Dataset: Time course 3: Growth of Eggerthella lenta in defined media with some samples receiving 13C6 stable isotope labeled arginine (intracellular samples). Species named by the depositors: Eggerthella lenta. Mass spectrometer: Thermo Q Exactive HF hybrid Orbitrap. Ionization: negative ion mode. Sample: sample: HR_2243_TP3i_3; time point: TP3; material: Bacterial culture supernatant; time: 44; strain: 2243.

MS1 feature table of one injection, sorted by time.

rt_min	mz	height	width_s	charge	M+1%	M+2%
5.10	183.9107	1.9e4	4	-	-	-
5.10	265.9245	1.6e4	5	-	-	-
5.11	75.0088	8.5e4	7	-	-	-
5.11	103.0038	7.7e4	7	-	-	-
5.11	140.9861	5.8e4	12	-	-	-
5.11	141.0306	3.2e4	47	-	-	-
5.11	353.8491	3.0e4	57	-	-	-
5.11	255.8956	2.9e4	6	-	-	-
5.11	145.8622	2.6e4	71	-	-	-
5.11	238.8585	2.5e4	19	-	-	-
5.11	187.8533	2.0e4	18	-	-	-
5.12	116.0717	1.4e5	32	-	-	-
5.12	219.8456	6.0e4	75	-	-	-
5.12	307.8563	5.2e4	65	-	-	-
5.12	186.8642	4.0e4	65	-	-	-
5.12	187.9090	3.4e4	34	-	-	-
5.12	335.8623	2.4e4	59	-	-	-
5.12	214.8203	2.3e4	8	-	-	-
5.12	212.1333	2.3e4	36	-	-	-
5.12	187.8512	2.0e4	27	-	-	-
5.12	187.8711	1.9e4	15	-	-	-
5.13	98.9069	3.4e4	125	-	-	-
5.15	130.0510	1.4e5	13	-	-	-
5.15	153.9000	6.9e4	90	-	-	-
5.15	187.8575	4.2e4	6	-	-	-
5.15	207.0512	2.1e4	53	-	-	-
5.15	212.1297	1.9e4	9	-	-	-
5.15	236.1142	1.7e4	4	-	-	-
5.16	87.0088	7.7e4	13	-	-	-
5.16	190.8587	4.5e4	96	-	-	-
5.16	91.0081	2.2e4	5	-	-	-
5.17	388.8421	3.2e4	55	-	-	-
5.17	113.0085	2.1e4	7	-	-	-
5.17	112.9646	1.8e4	8	-	-	-
5.17	404.8469	1.5e4	64	-	-	-
5.20	118.0510	1.9e5	7	-	-	-
5.20	111.0201	1.8e5	39	-	-	-
5.20	68.9958	1.5e5	78	-	-	-
5.20	102.0197	1.1e5	81	-	-	-
5.20	229.8743	3.2e4	73	-	-	-
5.20	189.8544	3.2e4	9	-	-	-
5.20	275.9061	3.1e4	104	-	-	-
5.20	189.8662	1.7e4	8	-	-	-
5.21	130.0510	1.5e5	8	-	-	-
5.21	199.8869	8.6e4	100	-	-	-
5.21	123.9020	4.7e4	29	-	-	-
5.21	187.8130	3.2e4	31	-	-	-
5.21	271.9215	1.9e4	19	-	-	-
5.21	277.8769	1.7e4	65	-	-	-
5.21	482.7901	1.7e4	43	-	-	-
5.21	179.9029	1.5e4	57	-	-	-
5.23	146.9714	2.2e4	11	-	-	-
5.23	195.8946	1.9e4	79	-	-	-
5.24	221.8425	3.5e4	82	-	-	-
5.24	326.8303	3.1e4	47	-	-	-
5.24	236.9009	1.9e4	25	-	-	-
5.24	143.0543	1.6e4	67	-	-	-
5.27	155.8971	3.1e4	38	-	-	-
5.27	187.8716	2.0e4	8	-	-	-
5.28	118.0510	1.9e5	4	-	-	-
5.28	161.0457	2.6e4	76	-	-	-
5.30	90.9880	5.3e4	5	-	-	-
5.30	212.0175	2.4e4	34	-	-	-
5.30	190.9793	1.8e4	8	-	-	-
5.30	189.9084	1.7e4	8	-	-	-
5.30	126.0309	1.5e4	102	-	-	-
5.31	140.9861	5.3e4	9	-	-	-
5.31	134.8947	1.6e4	36	-	-	-
5.32	385.8452	1.9e4	75	-	-	-
5.33	274.1123	1.8e4	10	-	-	-
5.34	130.0510	1.5e5	6	-	-	-
5.36	61.9793	4.5e4	7	-	-	-
5.36	170.9969	4.2e4	5	-	-	-
5.39	112.9878	2.3e4	6	-	-	-
5.39	146.9716	1.8e4	26	-	-	-
5.41	212.0207	2.2e4	7	-	-	-
5.42	145.0255	2.0e4	4	-	-	-
5.46	189.8082	1.6e4	13	-	-	-
5.47	118.0510	2.0e5	7	-	-	-
5.47	316.8014	1.5e4	58	-	-	-
5.48	90.9870	3.2e4	4	-	-	-
5.51	151.0261	3.0e4	4	-	-	-
5.52	115.9207	8.7e4	7	-	-	-
5.53	192.9109	3.0e4	63	-	-	-
5.53	248.0802	2.7e4	7	-	-	-
5.53	214.8209	1.6e4	17	-	-	-
5.56	128.8781	5.0e4	37	-	-	-
5.56	187.8710	1.7e4	17	-	-	-
5.57	203.1038	3.5e4	48	-	-	-
5.58	130.0510	1.6e5	13	-	-	-
5.63	130.0510	1.5e5	6	1	14	-
5.63	105.9895	1.1e5	27	-	-	-
5.63	146.0281	4.2e4	29	-	-	-
5.65	91.0194	5.9e4	13	-	-	-
5.65	212.1306	2.2e4	24	-	-	-
5.68	90.9870	4.4e4	8	-	-	-
5.68	212.0201	2.2e4	14	-	-	-
5.70	140.9861	6.0e4	5	-	-	-
5.70	187.8152	3.4e4	14	-	-	-
5.71	283.1874	1.8e4	4	-	-	-
